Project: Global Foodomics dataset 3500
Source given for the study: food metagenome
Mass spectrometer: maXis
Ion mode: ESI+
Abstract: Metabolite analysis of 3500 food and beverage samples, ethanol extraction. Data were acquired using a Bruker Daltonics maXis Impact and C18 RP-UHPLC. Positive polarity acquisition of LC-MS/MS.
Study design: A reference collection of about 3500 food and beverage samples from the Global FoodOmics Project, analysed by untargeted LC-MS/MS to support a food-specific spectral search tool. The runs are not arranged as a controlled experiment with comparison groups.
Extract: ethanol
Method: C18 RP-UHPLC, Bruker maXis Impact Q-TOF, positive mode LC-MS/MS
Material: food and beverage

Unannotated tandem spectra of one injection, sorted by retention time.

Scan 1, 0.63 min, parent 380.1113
138.0671, 20 / 163.0614, 5 / 181.0722, 100 / 182.0752, 10 / 203.0547, 78 / 204.0593, 6 / 221.0640, 14 / 237.0303, 15 / 255.0398, 31 / 273.0512, 55 / 274.0542, 5

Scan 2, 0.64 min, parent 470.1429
138.0670, 7 / 181.0721, 100 / 182.0746, 8 / 237.0279, 5 / 255.0396, 13 / 273.0526, 32 / 274.0536, 5 / 399.0827, 11 / 417.0947, 57 / 418.0927, 10

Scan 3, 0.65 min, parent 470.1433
138.0657, 9 / 181.0720, 100 / 182.0741, 7 / 237.0290, 9 / 255.0401, 13 / 273.0515, 35 / 399.0840, 8 / 417.0946, 41 / 418.0949, 10 / 435.1026, 4

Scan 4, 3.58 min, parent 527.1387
329.0860, 10 / 465.1390, 25 / 467.1044, 8 / 527.1365, 100

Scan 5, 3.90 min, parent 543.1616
146.0605, 100 / 147.0629, 11 / 174.0555, 30 / 175.0591, 5 / 192.0654, 17

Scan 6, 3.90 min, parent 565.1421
146.0597, 4 / 214.0471, 5 / 230.0413, 11 / 316.0816, 7 / 358.0887, 30 / 374.0880, 5 / 375.1236, 12 / 376.1005, 100 / 377.1037, 25 / 378.1012, 5 / 565.1401, 63

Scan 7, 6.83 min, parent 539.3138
86.0992, 6 / 104.1075, 35 / 105.1096, 4 / 146.9820, 17 / 184.0732, 5 / 337.2034, 6 / 337.2751, 14 / 338.2767, 4 / 473.1972, 7 / 483.2490, 100 / 484.2517, 17 / 502.3334, 8

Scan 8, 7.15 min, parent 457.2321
120.9686, 6 / 176.9925, 5 / 195.0038, 26 / 337.2747, 51 / 338.2762, 12 / 377.2739, 7 / 378.2650, 5 / 439.2230, 15 / 440.2237, 5 / 457.2303, 100

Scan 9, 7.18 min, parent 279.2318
86.0975, 14 / 95.0862, 13 / 104.1083, 43 / 112.9925, 12 / 118.9213, 16 / 125.0009, 25 / 131.0025, 16 / 136.9314, 16 / 139.0306, 8 / 149.0148, 18 / 154.9424, 13 / 162.9447, 15 / 172.9536, 12 / 180.9574, 24 / 184.0732, 100 / 185.0714, 9 / 190.9591, 20 / 198.9693, 28 / 210.9688, 13 / 216.9817, 33 / 219.1761, 10 / 228.9785, 20

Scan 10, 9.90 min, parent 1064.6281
152.0723, 4 / 220.0374, 14 / 250.0468, 6 / 448.1230, 5 / 466.1319, 9 / 599.5038, 100 / 600.5076, 36 / 601.5111, 10 / 818.5357, 18 / 819.5364, 10 / 1064.6287, 7

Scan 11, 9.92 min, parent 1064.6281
220.0374, 18 / 250.0468, 5 / 466.1308, 8 / 599.5049, 100 / 600.5060, 39 / 601.5114, 7 / 818.5345, 17 / 819.5369, 9 / 1064.6307, 6

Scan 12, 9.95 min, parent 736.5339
184.0763, 1 / 482.3052, 2 / 619.4702, 2 / 736.5339, 100

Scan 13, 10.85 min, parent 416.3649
150.0680, 21 / 151.0751, 100 / 152.0798, 14 / 177.0893, 5 / 191.1060, 22 / 416.3649, 25

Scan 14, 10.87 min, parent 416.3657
122.0741, 4 / 150.0680, 22 / 151.0759, 100 / 152.0801, 25 / 164.0845, 6 / 177.0906, 14 / 191.1080, 19 / 416.3654, 20

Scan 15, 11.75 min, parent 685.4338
685.4380, 100

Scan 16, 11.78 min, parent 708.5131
439.2044, 12 / 495.2671, 53 / 496.2732, 16 / 497.2690, 4 / 551.3287, 69 / 552.3322, 37 / 553.3240, 5 / 607.3919, 100 / 608.3980, 43 / 609.3973, 9 / 663.3857, 4 / 663.4558, 88 / 664.4581, 41 / 665.4677, 6 / 708.5120, 6

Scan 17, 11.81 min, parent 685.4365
685.4366, 100

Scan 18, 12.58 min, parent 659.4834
90.9787, 5 / 591.4039, 4 / 591.4946, 100 / 592.4995, 40 / 593.5081, 8 / 657.5079, 18

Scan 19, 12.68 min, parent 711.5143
643.5287, 100 / 644.5297, 38 / 645.5344, 10
